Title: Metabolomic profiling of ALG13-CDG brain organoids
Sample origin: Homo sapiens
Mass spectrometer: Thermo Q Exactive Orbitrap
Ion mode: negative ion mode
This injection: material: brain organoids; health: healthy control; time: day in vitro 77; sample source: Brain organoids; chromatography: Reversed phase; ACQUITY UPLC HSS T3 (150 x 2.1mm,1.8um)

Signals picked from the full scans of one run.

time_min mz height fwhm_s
1.50 446.151 1.1e6 5
1.50 291.142 9.9e5 4
1.50 345.142 8.8e5 4
1.50 109.041 5.9e5 5
1.50 360.117 5.8e5 3
1.51 128.035 9.4e6 3
1.51 108.013 8.5e6 2
1.51 394.112 4.7e6 4
1.51 146.059 2.9e6 5
1.51 494.117 2.3e6 4
1.51 381.109 1.3e6 3
1.51 125.036 9.2e5 5
1.51 101.072 9.1e5 4
1.51 341.108 8.2e5 6
1.51 556.165 7.7e5 3
1.51 415.157 6.4e5 4
1.51 496.180 6.1e5 5
1.51 582.229 5.1e5 3
1.51 744.279 5.1e5 3
1.52 487.178 1.2e7 4
1.52 119.035 8.5e6 4
1.52 332.168 4.7e6 3
1.52 365.114 3.0e6 3
1.52 401.130 2.8e6 6
1.52 216.099 2.6e6 3
1.52 385.146 1.5e6 3
1.52 457.068 9.9e5 4
1.52 326.122 9.8e5 3
1.52 193.065 9.7e5 3
1.52 292.058 9.6e5 3
1.52 275.147 9.3e5 3
1.52 278.981 8.3e5 5
1.52 292.037 8.0e5 3
1.52 430.156 7.9e5 4
1.52 456.070 5.1e5 3
1.52 495.114 5.0e5 3
1.53 108.013 1.6e7 2
1.53 327.140 1.1e7 4
1.53 304.070 5.8e6 3
1.53 450.128 3.4e6 3
